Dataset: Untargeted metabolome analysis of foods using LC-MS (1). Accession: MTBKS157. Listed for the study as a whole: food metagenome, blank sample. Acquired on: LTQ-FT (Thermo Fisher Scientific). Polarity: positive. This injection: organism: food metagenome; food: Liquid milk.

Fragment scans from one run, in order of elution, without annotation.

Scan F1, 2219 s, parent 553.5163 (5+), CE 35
strong (>30%): 520.7685 583.1873 650.8206
medium (5-30%): 435.5173 526.6989 583.8820 611.7491 620.7579 621.5720 646.6311 734.2071 739.7762 777.6254 1884.7859 1947.7463 1959.2782 1968.9060 1983.0104 1987.8951 1995.1116 1996.9901 1998.1158

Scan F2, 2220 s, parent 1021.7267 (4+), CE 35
strong (>30%): 1267.7423
medium (5-30%): 951.1016 1235.0735
weak (<5%): 975.8591 1261.7842 1300.4393 1843.3243 1958.0414 1974.1459 1987.3429

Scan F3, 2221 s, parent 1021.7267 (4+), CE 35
strong (>30%): 1267.6844
medium (5-30%): 951.0156 1234.9083 1924.2736 1932.6642 1949.3303 1958.9270 1991.3624 1998.6124
weak (<5%): 975.9136 1300.5083 1911.2859 1956.8741 1962.1302 1966.6864 1973.0310 1985.0250 1992.1624

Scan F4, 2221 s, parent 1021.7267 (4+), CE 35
strong (>30%): 1267.4370
medium (5-30%): 950.9260 1234.8165 1300.3281 1947.7518 1968.1178 1976.1101 1978.5333
weak (<5%): 975.7230 1261.3855 1856.4752 1911.3888 1974.9037 1977.5559 1983.7561

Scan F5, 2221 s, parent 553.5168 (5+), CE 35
strong (>30%): 520.8718 583.2018 611.8042 620.8599 650.7743 1883.8328 1914.2473 1933.7303 1949.1786 1997.0066 1998.0348
medium (5-30%): 435.3433 701.7925 733.8989 777.6886 1803.6068 1896.6608 1946.5663 1953.9613 1958.2831 1968.7356 1988.7712

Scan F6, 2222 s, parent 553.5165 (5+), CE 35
strong (>30%): 583.1984 650.7755 1997.5917
medium (5-30%): 437.0132 517.3306 520.7890 526.3835 611.5475 620.8627 646.6531 701.9908 739.8229 1925.0504 1936.3344 1952.5709 1961.0105 1963.3190 1979.2806 1980.8329 1981.6005 1983.3231 1998.7225

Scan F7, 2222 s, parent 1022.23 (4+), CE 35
strong (>30%): 1267.5765
medium (5-30%): 951.0070 1235.0808 1968.0909
weak (<5%): 975.6826 1261.7117 1300.5529 1951.1526 1957.2277

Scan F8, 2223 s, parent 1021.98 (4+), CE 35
strong (>30%): 1267.4727
medium (5-30%): 950.8633
weak (<5%): 975.5654 1234.5811 1235.1926 1261.6029 1300.5526 1832.3026 1979.4569 1993.2341

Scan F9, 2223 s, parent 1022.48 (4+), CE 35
strong (>30%): 1267.6617
medium (5-30%): 951.1534 1235.0548
weak (<5%): 975.9382 1261.6071 1300.7677 1937.5936

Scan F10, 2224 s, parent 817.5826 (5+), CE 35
strong (>30%): 951.1036
medium (5-30%): 975.7951
weak (<5%): 761.2032 781.0081 926.1771 926.8788 1932.3043 1991.8671

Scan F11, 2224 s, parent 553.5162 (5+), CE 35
strong (>30%): 520.7847 583.1956 650.6277 1969.4205 1984.7112
medium (5-30%): 517.2902 526.5151 611.6446 620.1583 620.8675 646.2604 701.7139 739.7928 777.3187 1864.0544 1913.5886 1947.7650 1961.8630 1972.9178 1985.6241 1987.4747 1988.5692

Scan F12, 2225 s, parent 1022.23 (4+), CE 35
strong (>30%): 1267.6108
medium (5-30%): 951.0188 1234.9138 1300.5609 1935.0839 1943.8285 1959.1532 1962.0016 1973.2633 1990.1140 1994.8635
weak (<5%): 1261.5380 1896.6613 1913.1047 1947.5691 1997.1735

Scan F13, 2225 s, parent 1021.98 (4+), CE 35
strong (>30%): 1267.4745
medium (5-30%): 950.8998 1234.8816 1261.5767 1300.5320 1904.3866 1971.7839 1997.5081
weak (<5%): 1268.3130 1842.5587 1900.1222 1913.6365 1960.7101 1962.1833 1963.8190 1965.8220 1973.2694 1974.9885 1988.9846 1996.6814

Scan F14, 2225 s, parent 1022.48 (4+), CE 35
strong (>30%): 1267.6736
medium (5-30%): 951.1049 1235.0004
weak (<5%): 975.8635 1268.6273 1300.5768

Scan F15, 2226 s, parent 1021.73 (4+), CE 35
strong (>30%): 1267.4359 1966.7491 1984.4471 1996.8533
medium (5-30%): 1961.8586 1974.8434 1976.9545 1985.5448 1991.2308 1993.5320
weak (<5%): 951.0516 980.7837 992.8718 1300.5834 1912.2152 1931.5094 1965.2439 1979.0524 1980.7133 1989.7649

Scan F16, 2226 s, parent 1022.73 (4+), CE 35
strong (>30%): 1267.8763 1997.4353
medium (5-30%): 951.3586 975.9679 1235.3705 1268.5168 1873.7079 1913.6101 1935.5168 1947.8787 1965.9276 1969.7542 1970.4213 1972.7054 1979.0685 1989.9320 1994.8844
weak (<5%): 1883.4099 1950.7299 1971.9260 1976.4348 1985.7454

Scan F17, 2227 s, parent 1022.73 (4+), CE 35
strong (>30%): 1267.9893
medium (5-30%): 951.2611 1234.9673 1267.3391
weak (<5%): 975.9327 1235.6487 1300.8275 1976.0094 1977.3435 1990.1115 1992.1942

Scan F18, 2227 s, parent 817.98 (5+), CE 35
strong (>30%): 951.0781 1988.9329
medium (5-30%): 926.5226 976.0102 1927.0198 1974.6691 1996.7992 1998.7670 1999.7450
weak (<5%): 285.1479 760.8847 798.0134 924.2464 946.4509 952.8699 1920.4524 1950.2839 1957.7054 1972.0426 1980.3507 1982.5188 1983.8279

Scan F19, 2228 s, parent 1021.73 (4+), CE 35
strong (>30%): 1267.3298 1952.1383
medium (5-30%): 950.7698 962.6177 975.6149 997.0632 1234.6956 1825.5526 1872.6785 1881.0148 1882.6403 1915.1720 1921.1672 1924.1788 1952.9231 1962.1122 1969.8279 1973.6404 1983.4523 1990.9460 1993.9550 1999.2249

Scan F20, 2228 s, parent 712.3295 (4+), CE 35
strong (>30%): 683.8992 1901.0876 1974.2242
medium (5-30%): 607.5571 679.5316 683.2245 688.1987 1926.7521 1957.7413 1963.5007 1989.8147 1998.7909 1999.7560
weak (<5%): 640.1895 678.5015 703.8315 885.5554 1849.1710 1927.7177 1945.0686 1990.4602 1992.3319

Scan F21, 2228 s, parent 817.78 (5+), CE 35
strong (>30%): 950.9937 1967.6663 1991.6677
medium (5-30%): 951.8911 975.7493 1869.0750 1937.6757 1944.5612 1959.6764 1966.1005 1974.3182 1977.8014 1985.2152 1989.7542 1993.3562 1997.1136
weak (<5%): 926.5772 1846.1923 1936.9320 1957.7346 1990.8126 1996.1327

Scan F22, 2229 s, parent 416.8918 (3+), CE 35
strong (>30%): 393.4796 467.5564 541.1144 589.6824
medium (5-30%): 354.4485 361.1366 542.1492
weak (<5%): 168.9363 304.7904 316.1810 394.2268 461.3913 543.3624 561.1653 641.4155

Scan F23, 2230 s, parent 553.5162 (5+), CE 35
strong (>30%): 583.1909 650.8710
medium (5-30%): 435.4720 465.8458 494.3632 520.7845 526.5793 570.3969 583.8870 611.6179 620.7589 646.4863 734.3099 739.9014 1955.0580 1956.7391 1975.0051 1982.2274 1985.1603 1989.3383
weak (<5%): 777.4970 1995.8204

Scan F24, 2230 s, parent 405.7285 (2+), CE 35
strong (>30%): 349.3425 600.4961 697.4716
medium (5-30%): 300.8242 601.5607 698.5429
weak (<5%): 183.0995 211.0699 324.4722 338.2121 350.3754 437.3383

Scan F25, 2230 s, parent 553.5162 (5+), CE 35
strong (>30%): 520.7736 570.5543 583.0789 620.3961 650.7361 676.6740 1907.2151 1911.1490 1987.9879 1998.1027
medium (5-30%): 517.3412 526.8298 536.0732 1849.9358 1930.3708 1935.7957 1937.3693 1952.4807 1962.6012 1963.9392 1994.7687 1997.0116

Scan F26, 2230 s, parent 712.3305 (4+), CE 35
strong (>30%): 683.8584
medium (5-30%): 679.5605 688.5688 1940.8397 1943.1564 1944.2517 1978.5702 1991.2610 1993.0687
weak (<5%): 607.6465 640.2021 672.5474 911.3681 913.6907 1894.2931 1922.3792 1966.9908 1974.8763 1981.3528 1984.2297 1988.0587 1992.0939

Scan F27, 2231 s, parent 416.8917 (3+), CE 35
strong (>30%): 393.4790 541.0237
medium (5-30%): 361.0828 467.5464 542.2277 589.3565 589.9680
weak (<5%): 168.9309 304.9730 354.2537 461.4388 531.9447 552.2284 560.9978 608.3947 641.4034

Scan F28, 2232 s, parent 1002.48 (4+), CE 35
strong (>30%): 931.1681 1241.1501 1954.2413
medium (5-30%): 977.8348 1137.2954 1208.4928 1872.9208 1896.1232 1990.5789
weak (<5%): 906.5042 932.3320 955.9005 1861.0658 1889.6293 1904.8766 1949.5022 1963.6595 1966.5930 1968.9606 1976.6075 1983.7040 1992.8619

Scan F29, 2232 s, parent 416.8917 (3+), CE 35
strong (>30%): 393.5017 541.1133 589.6943
medium (5-30%): 361.1964 467.3598 468.1041 542.1552
weak (<5%): 304.8510 354.2736 354.8989 461.5287 561.0949 590.5466 608.5325 641.4897

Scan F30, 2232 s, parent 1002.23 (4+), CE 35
strong (>30%): 931.1504 1241.0660 1965.3713 1992.3173 1995.9274
medium (5-30%): 906.6180 977.7573 979.0414 1137.1787 1170.9000 1208.0525 1241.9469 1918.3585 1960.7657 1961.5868 1966.7609 1978.1091 1983.7214 1990.1091 1994.0857 1998.0657 1999.6481

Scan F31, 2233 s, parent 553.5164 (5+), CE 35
strong (>30%): 650.6124 1953.0787 1963.3557 1969.8601 1988.0724
medium (5-30%): 520.7298 526.7873 583.0764 1903.5237 1907.9993 1924.9080 1933.0748 1942.9760 1951.8400 1961.5468 1971.4910 1974.2190 1983.0320 1995.5920 1997.2941 1998.1024 1999.1740

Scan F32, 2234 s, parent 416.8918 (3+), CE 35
strong (>30%): 393.4851 541.0977 589.6174
medium (5-30%): 304.8821 354.2676 361.1807 394.1815 467.5329 542.2399
weak (<5%): 168.9749 552.1307 608.4642 641.3829

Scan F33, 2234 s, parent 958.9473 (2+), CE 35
strong (>30%): 892.6956 901.7632
medium (5-30%): 801.3759 883.6592 893.4433 1847.1007 1913.1520
weak (<5%): 792.6696 802.0970 809.4267 817.9637 836.1840 863.6452 887.9899 941.6235 1380.5660 1671.2338 1863.9500 1887.8616 1902.3265 1902.9431 1912.0212

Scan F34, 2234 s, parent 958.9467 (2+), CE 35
strong (>30%): 892.5324 901.5032 1905.7904
medium (5-30%): 801.4915 836.1553 858.0296 883.6566 1847.2786
weak (<5%): 421.9630 796.0300 809.0106 844.6932 863.4245 874.4949 1008.5693 1025.4073 1123.5852 1275.4430 1340.6729 1670.5829 1885.3947 1893.3583

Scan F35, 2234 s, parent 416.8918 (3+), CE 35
strong (>30%): 393.5211 541.0767 589.6379
medium (5-30%): 361.1345 467.5031 541.9507
weak (<5%): 168.9547 304.8848 316.3070 354.2625 461.3278 468.4480 532.1918 551.9611 560.8542 590.5986 608.4696 641.3245

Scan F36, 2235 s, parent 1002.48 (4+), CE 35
strong (>30%): 931.1196 1241.2511
medium (5-30%): 906.5848 1137.3999 1170.8722 1208.4897 1969.5583 1984.3113 1992.8759 1994.6222 1996.5455 1999.6300
weak (<5%): 926.6368 932.5364 977.8870 983.9980 1235.1974 1240.4746 1885.6843 1957.9476 1980.2604 1988.3264

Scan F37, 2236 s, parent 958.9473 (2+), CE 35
strong (>30%): 892.7530 901.6802
medium (5-30%): 777.5541 864.0583 883.6913 893.5855 1895.4083
weak (<5%): 795.7781 801.1270 802.0228 817.9207 826.9877 835.9615 845.5667 858.3759 874.4904 884.5356 887.4482 1025.5488 1065.5129 1670.7858 1866.7858

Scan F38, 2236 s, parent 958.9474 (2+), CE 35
strong (>30%): 892.6606 901.5040
medium (5-30%): 801.3984 836.0558 883.8947 886.2523 902.8256 1792.7389 1887.3556 1901.4027 1905.9792
weak (<5%): 678.3578 777.3797 846.1496 887.4854 1082.1899 1236.5090 1340.6788 1380.4901 1670.4327 1853.8167 1897.4760

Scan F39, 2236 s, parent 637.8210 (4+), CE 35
strong (>30%): 740.1978
medium (5-30%): 486.5385 493.8336 526.9418 536.0791 601.7463 691.2647 720.4348 741.2209 753.1668 753.8997 789.7306 846.2343 847.1924 910.9953 1993.4777
weak (<5%): 429.9126 613.6628 790.6471 902.5839 967.2402 971.5793

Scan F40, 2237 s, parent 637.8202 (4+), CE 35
strong (>30%): 740.1212 789.6337
medium (5-30%): 486.5347 493.7807 526.7702 536.0143 691.0305 740.8824 741.5237 753.2191 846.0062 846.8032 910.6837 967.0598 971.6522 1938.0837 1956.2405 1957.1373 1969.0914 1984.6136 1986.5392 1994.2335

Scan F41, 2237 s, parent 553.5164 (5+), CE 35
strong (>30%): 650.6710
medium (5-30%): 431.7596 465.7258 520.8292 543.9700 583.2337 620.7645 646.6105 734.2389 741.5304 777.4381 1885.9183 1907.5891 1928.5792 1956.2981 1961.5896 1964.1322 1966.7208 1982.5266 1983.6835 1985.5466 1998.6165

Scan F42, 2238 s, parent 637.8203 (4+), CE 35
strong (>30%): 740.1479
medium (5-30%): 486.4609 493.8679 527.0057 536.0617 613.6085 690.9060 691.6111 720.4465 741.0423 753.5031 789.4215 790.0722 846.1683 901.6469 910.6719 1997.8136
weak (<5%): 601.5014 847.1630 967.3902 971.5374 1995.8639

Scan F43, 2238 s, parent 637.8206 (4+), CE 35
strong (>30%): 740.1425 846.2448
medium (5-30%): 486.5143 493.8882 526.9448 535.8929 536.5672 690.9291 691.6376 720.2665 741.2026 753.3320 754.0046 789.4106 790.0986 847.1290 901.7239 971.4601 1972.9293 1979.7653 1985.1815 1999.7054

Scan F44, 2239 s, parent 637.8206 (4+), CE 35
strong (>30%): 740.1829 846.1817
medium (5-30%): 486.3946 493.8632 526.8243 535.8301 536.5107 691.1162 720.4083 731.1992 741.0855 753.4191 789.6332 901.7578 971.5344 1963.1979 1993.9855
weak (<5%): 601.4893 858.5059 910.7582 967.0660 1979.8043

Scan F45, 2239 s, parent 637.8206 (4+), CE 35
strong (>30%): 740.1699 846.1940
medium (5-30%): 486.4099 493.8752 526.9521 536.1559 601.5351 691.2353 720.4519 741.2254 753.5131 789.6368 847.0836 967.2841 971.5420
weak (<5%): 430.1290 527.9073 790.5710 858.4756 901.7639 910.5186 1957.2844

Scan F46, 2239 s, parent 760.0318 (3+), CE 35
strong (>30%): 719.2610 725.3676 742.7465 980.2612 1898.7439 1965.0793
medium (5-30%): 498.5032 580.1038 647.5192 677.8651 678.7490 682.4918 748.2680 749.0378 795.3570 864.6891 915.6790 979.5317 1023.2586 1834.6969 1865.1130 1998.5863

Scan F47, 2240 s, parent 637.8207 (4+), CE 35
strong (>30%): 740.1705
medium (5-30%): 429.9181 486.3233 493.8570 526.9599 536.0505 691.1216 720.3971 741.0980 753.2890 789.6478 846.0379 846.6442 971.6084 1975.1168 1976.3297
weak (<5%): 486.9481 521.9884 613.7656 902.2361 910.7344 1995.1599

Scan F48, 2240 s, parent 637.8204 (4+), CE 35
strong (>30%): 740.1572 846.2381
medium (5-30%): 486.4898 493.7945 526.9375 536.1052 691.1068 720.5477 741.0345 753.4240 789.6362 846.9970 901.6944 1953.1907
weak (<5%): 494.4826 522.0121 564.6590 601.3657 613.5395 910.8964 971.5580 1957.2411

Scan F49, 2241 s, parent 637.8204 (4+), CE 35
strong (>30%): 739.9698 740.6026 846.2199 1966.5922 1989.2751
medium (5-30%): 486.3464 493.8475 526.9207 535.9138 691.1215 720.4188 753.3502 789.4775 790.1288 901.6543 967.1460 971.7127 1970.5573 1981.1469 1981.8292 1987.6486 1994.4755

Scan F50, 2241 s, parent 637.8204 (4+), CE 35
strong (>30%): 740.1446 741.1988
medium (5-30%): 486.4987 493.9055 521.9972 527.0087 536.0115 601.6121 690.9551 691.6409 720.3538 753.2214 753.9855 789.4894 790.1719 845.9845 846.7247 901.6516 967.3824 1948.8134 1950.8190
weak (<5%): 971.5267

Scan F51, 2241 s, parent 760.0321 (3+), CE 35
strong (>30%): 678.2885 719.5007 725.3399 742.4944 743.1646 748.4298 864.7520 979.5632 980.3694 1023.3301
medium (5-30%): 498.5812 579.9308 580.6607 647.6597 676.5256 682.6064 716.3667 795.3705 915.7513 1014.3228 1120.5693 1972.8241

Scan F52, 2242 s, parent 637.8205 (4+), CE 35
strong (>30%): 740.1331 846.2067
medium (5-30%): 429.9640 493.7836 526.8657 536.0080 691.1116 720.3807 731.1015 741.0251 753.4113 789.6064 901.5095 1949.0902 1960.2491 1980.7751 1998.3090
weak (<5%): 486.4603 613.5847 971.5662 1978.7186 1983.1559

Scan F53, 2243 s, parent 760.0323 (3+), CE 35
strong (>30%): 678.1924 719.4716 725.3596 742.6645 748.6821 979.8921 1989.1887
medium (5-30%): 579.8160 647.3904 653.7958 676.6955 682.4748 688.3418 743.5644 795.3678 864.8071 915.3765 1014.4079 1023.7332 1960.2921 1971.6166 1989.9672

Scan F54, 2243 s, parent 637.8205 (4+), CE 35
strong (>30%): 740.1845 753.4670
medium (5-30%): 486.5316 493.9311 527.0136 536.1341 564.3358 601.5118 691.3138 720.2953 741.1254 789.6608 790.6346 845.9311 846.6717 902.2112 910.6589 967.2488 971.4280
weak (<5%): 430.0557 522.0611 972.6794

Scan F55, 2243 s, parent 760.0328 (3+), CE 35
strong (>30%): 719.3178 725.2182 742.6026 979.7332 1023.4263
medium (5-30%): 580.0840 647.5200 678.0220 682.5612 688.2997 740.4221 748.3530 795.4482 864.8155 915.3478 1014.5075 1886.1102 1949.5585 1954.9081 1981.3917 1985.8407 1989.0331

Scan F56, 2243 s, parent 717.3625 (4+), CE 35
strong (>30%): 680.2429 764.3002 855.3857 889.0783 912.8552 1967.9348
medium (5-30%): 662.4261 667.0956 673.4968 675.8259 681.2673 684.7118 706.0341 849.1806 882.9968 906.7508 1972.0476 1981.3771 1984.5323 1992.0624 1994.1339 1994.8651

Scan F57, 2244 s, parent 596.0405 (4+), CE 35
strong (>30%): 713.0794
medium (5-30%): 587.8951 651.5797 689.4536 1987.2487
weak (<5%): 245.9763 567.9282 577.3777 613.6851 714.1025 759.8455 763.7682 1939.4768 1956.6749 1957.9974 1990.5890

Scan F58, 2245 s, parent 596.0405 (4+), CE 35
strong (>30%): 713.1782
medium (5-30%): 577.5832 587.8542 651.6015 689.5151 760.1972
weak (<5%): 246.0736 613.6428 714.7571 757.0065 1971.6669 1974.5238 1978.0807 1984.0779

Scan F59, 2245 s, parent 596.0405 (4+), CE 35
strong (>30%): 712.9913
medium (5-30%): 587.7604 689.3939 760.1240 1975.6710
weak (<5%): 218.0261 246.0766 567.7753 576.0717 583.3851 585.4335 651.6829 756.5967 1918.3738 1988.3962

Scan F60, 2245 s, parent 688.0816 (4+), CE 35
strong (>30%): 613.7623 651.7311 713.2147 763.7452 794.6227 919.8088 920.6699 1931.0197
medium (5-30%): 628.4156 630.9252 645.7983 668.4390 756.5038 757.1918 789.4140 827.9957 976.8343 1983.0641 1984.1693 1985.7762 1987.4421 1989.9779

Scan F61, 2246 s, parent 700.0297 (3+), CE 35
strong (>30%): 927.0181 983.6265
medium (5-30%): 492.3638 503.3784 558.4233 612.3091 656.0556 798.4262 849.1122 1115.7161 1932.1057 1987.8990 1989.2468 1997.4652
weak (<5%): 402.3685 684.0551 789.4395 884.4714 984.2736 1836.4833 1911.5940 1991.3904

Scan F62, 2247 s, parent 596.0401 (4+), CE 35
strong (>30%): 713.1208
medium (5-30%): 587.8942 651.6979 689.5775 760.1938
weak (<5%): 246.0752 568.2028 575.9603 577.2824 688.9685 756.7726 1812.3192

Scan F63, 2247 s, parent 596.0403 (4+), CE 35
strong (>30%): 713.0350
medium (5-30%): 587.8333 651.6024 689.3124 760.0023
weak (<5%): 577.2318 613.6141 756.6890 1998.3263
